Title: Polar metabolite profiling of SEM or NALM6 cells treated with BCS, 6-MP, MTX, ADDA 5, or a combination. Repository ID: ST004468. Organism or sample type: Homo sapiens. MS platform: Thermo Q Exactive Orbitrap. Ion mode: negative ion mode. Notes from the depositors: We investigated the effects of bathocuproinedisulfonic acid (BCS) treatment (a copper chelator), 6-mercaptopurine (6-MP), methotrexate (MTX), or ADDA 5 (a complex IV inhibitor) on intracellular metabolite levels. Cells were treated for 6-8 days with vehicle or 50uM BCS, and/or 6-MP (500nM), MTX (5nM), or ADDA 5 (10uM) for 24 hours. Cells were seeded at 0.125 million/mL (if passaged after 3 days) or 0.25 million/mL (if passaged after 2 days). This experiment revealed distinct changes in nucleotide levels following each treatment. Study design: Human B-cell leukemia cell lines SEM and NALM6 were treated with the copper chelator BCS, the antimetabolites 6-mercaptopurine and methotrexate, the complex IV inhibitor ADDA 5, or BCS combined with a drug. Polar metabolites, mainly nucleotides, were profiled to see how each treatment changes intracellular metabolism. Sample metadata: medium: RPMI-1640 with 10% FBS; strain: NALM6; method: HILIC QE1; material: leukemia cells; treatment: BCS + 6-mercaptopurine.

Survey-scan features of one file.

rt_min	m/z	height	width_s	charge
1.87	885.552	7.5e6	6	1
1.90	94.981	7.9e6	49	-
1.98	379.007	5.7e8	5	1
1.98	422.997	4.5e8	5	1
1.98	226.018	1.8e8	4	1
1.98	333.014	6.5e7	5	1
1.98	306.986	4.8e7	5	1
1.98	847.002	4.6e7	5	1
1.98	242.013	4.2e7	4	1
1.98	274.003	3.9e7	2	1
1.98	255.233	3.9e7	4	1
1.98	350.976	3.4e7	5	1
1.98	283.265	2.7e7	4	1
1.98	332.006	1.2e7	9	-
1.98	347.035	1.1e7	5	1
1.98	258.008	1.0e7	2	1
1.98	349.009	8.8e6	9	1
1.98	364.986	8.2e6	9	1
1.98	454.969	6.7e6	10	1
1.98	169.992	6.6e6	13	-
1.99	293.176	1.7e7	5	1
2.08	226.018	1.7e8	4	1
2.08	153.997	1.4e8	5	1
2.08	302.061	4.7e7	10	1
2.08	274.003	3.6e7	3	1
2.08	547.964	2.3e7	4	1
2.08	157.124	1.9e7	6	1
2.08	258.008	1.1e7	3	1
2.08	374.246	7.4e6	4	1
2.08	770.056	7.1e6	5	1
2.08	309.171	6.6e6	5	1
2.15	346.051	5.0e7	10	1
2.16	242.177	1.7e7	6	1
2.16	138.002	1.1e7	10	-
2.16	192.049	7.4e6	10	-
2.24	302.061	4.0e7	3	1
2.24	379.007	2.3e7	3	1
2.24	226.018	1.3e7	3	-
2.24	268.073	9.3e6	3	1
2.24	272.063	9.3e6	3	1
2.24	323.035	7.1e6	3	1
2.40	135.057	7.0e8	10	1
2.40	121.041	8.6e7	10	1
2.40	165.067	7.9e7	16	1
2.40	237.052	5.4e7	3	1
2.40	149.036	5.4e7	10	1
2.40	151.051	4.5e7	10	1
2.40	364.062	3.8e7	4	1
2.40	107.062	2.6e7	6	-
2.40	155.986	2.5e7	14	-
2.40	475.111	1.8e7	4	1
2.40	150.044	1.4e7	10	-
2.40	515.982	1.3e7	5	1
2.40	259.031	1.3e7	4	2
2.40	192.013	8.1e6	10	-
2.40	253.047	7.8e6	4	1
2.40	157.983	7.6e6	14	-
2.40	334.051	7.3e6	4	1
2.40	133.041	6.4e6	13	-
2.48	237.052	2.4e7	6	1
2.48	161.036	7.9e6	11	-
2.56	364.062	6.8e7	3	1
2.56	237.052	3.0e7	3	-
2.56	259.031	1.6e7	3	2
2.56	177.031	9.0e6	10	-
2.56	515.982	7.5e6	4	-
2.61	259.031	8.1e6	8	-
2.67	381.982	1.5e8	6	1
2.67	182.987	8.0e7	6	-
2.67	364.062	4.4e7	4	1
2.67	397.947	2.2e7	6	1
2.67	339.030	2.1e7	6	1
2.67	163.051	2.0e7	6	1
2.67	413.942	1.5e7	4	1
2.67	193.062	1.4e7	8	1
2.67	237.052	9.1e6	3	1
2.67	337.992	7.9e6	5	1
2.69	170.002	9.6e6	11	-
2.69	178.992	8.4e6	11	-
2.69	209.057	8.2e6	22	-
2.69	137.036	6.8e6	8	-
2.77	381.982	4.9e7	3	1
2.77	458.910	4.9e7	3	1
2.77	339.030	2.4e7	3	1
2.77	397.948	1.9e7	3	-
2.77	413.943	1.3e7	3	-
2.88	181.062	8.8e6	16	-
2.95	426.938	4.6e8	8	1
2.95	458.910	5.6e7	11	1
2.95	365.975	5.2e7	8	-
2.95	292.965	3.5e7	8	1
2.95	229.959	7.7e6	8	1
2.96	197.987	1.7e8	11	1
2.96	138.986	4.5e7	5	-
2.96	338.958	3.5e7	8	1
2.96	122.991	2.3e7	8	1
2.96	142.963	2.2e7	10	1
2.96	126.968	2.0e7	10	1
2.96	245.972	1.7e7	4	1
2.96	168.984	1.6e7	10	1
2.96	123.009	1.5e7	10	1
2.96	123.057	1.4e7	6	1
2.96	107.991	1.2e7	10	1
2.96	170.958	9.0e6	10	1
2.96	114.968	8.9e6	11	-
2.96	790.939	8.7e6	6	1
2.96	124.994	8.0e6	8	-
2.96	123.999	7.7e6	11	-
2.96	106.996	6.8e6	8	-
2.99	184.961	5.5e7	8	1
2.99	153.067	1.7e7	6	1
2.99	94.981	9.5e6	22	-
2.99	155.000	9.4e6	6	1
3.01	394.966	3.9e8	6	1
3.01	306.986	8.5e7	6	-
3.07	289.954	6.9e6	6	1
3.09	154.963	4.9e7	6	-
3.09	138.020	1.5e7	8	-
3.09	200.018	1.1e7	6	-
3.09	170.958	9.5e6	5	-
3.11	394.966	9.0e8	3	1
3.11	426.937	2.5e8	6	-
3.11	306.986	2.4e8	5	1
3.11	303.975	2.5e7	7	1
3.11	245.972	1.4e7	3	1
3.11	233.982	1.3e7	5	1
3.11	276.988	1.2e7	5	-
3.11	260.993	1.1e7	7	1
3.11	274.985	1.1e7	7	-
3.11	641.945	1.0e7	3	1
3.11	245.982	1.0e7	5	1
3.11	261.981	9.6e6	7	-
3.11	381.971	7.4e6	3	1
3.12	257.982	1.5e9	5	1
3.12	138.986	2.2e8	8	1
3.12	153.997	1.7e8	8	-
3.12	110.991	1.1e8	8	-
3.12	229.987	8.9e7	5	1
3.12	152.989	7.6e7	8	-
3.12	169.992	6.9e7	8	-
3.12	790.939	4.9e7	6	1
3.12	273.977	3.5e7	5	-
3.12	275.980	3.1e7	7	-
3.12	232.974	2.0e7	5	1
3.12	205.987	1.8e7	6	-
3.12	242.982	9.6e6	4	1
3.12	227.005	8.8e6	5	1
3.12	255.063	6.7e6	7	-
3.15	350.976	6.9e7	5	1
3.23	426.937	2.3e8	3	1
3.23	169.992	1.0e8	5	-
3.23	276.988	2.8e7	3	-
3.23	292.965	2.2e7	3	-
3.23	365.975	2.1e7	3	1
3.23	338.958	1.6e7	3	-
3.23	381.970	1.2e7	3	1
3.23	458.910	8.5e6	3	1
3.25	213.982	2.7e7	6	-
3.25	245.972	2.1e7	4	-
3.25	182.010	1.6e7	6	-
3.25	229.977	7.2e6	5	-
3.31	184.961	4.0e7	17	1
3.31	228.951	1.9e7	16	-
3.31	153.067	9.3e6	14	-
3.31	82.996	8.6e6	16	-
3.31	136.004	8.2e6	17	-
3.31	121.041	7.2e6	10	-
3.31	114.968	7.0e6	11	-
3.32	260.988	2.7e7	5	-
3.32	257.996	2.2e7	6	1
3.32	245.982	2.0e7	5	-
3.32	257.964	9.2e6	6	-
3.32	304.978	6.9e6	5	-
3.33	138.986	4.4e8	14	1
3.33	259.978	2.6e8	5	-
3.33	110.991	1.6e8	17	-
3.33	350.976	1.3e8	19	-
3.33	122.991	4.7e7	14	-
3.33	154.963	3.3e7	6	-
3.33	261.981	2.5e7	5	1
3.33	230.990	2.4e7	5	-
3.33	107.991	2.1e7	10	-
3.33	242.982	1.9e7	5	1
3.33	142.963	1.9e7	11	-
3.33	257.993	1.9e7	5	1
3.33	126.968	1.6e7	6	-
3.33	228.013	1.5e7	5	1
3.33	124.994	1.3e7	10	-
3.33	123.009	1.2e7	17	-
3.33	123.057	1.2e7	17	-
3.33	230.982	1.1e7	5	-
3.33	201.992	7.8e6	5	-
3.33	135.986	7.3e6	6	-
3.33	822.911	7.1e6	8	-
3.33	175.010	6.7e6	5	-
3.33	228.979	6.6e6	5	-
3.36	306.986	5.5e8	5	1
3.36	276.988	3.6e7	8	-
3.36	394.987	1.1e7	8	-
3.36	245.972	1.1e7	7	-
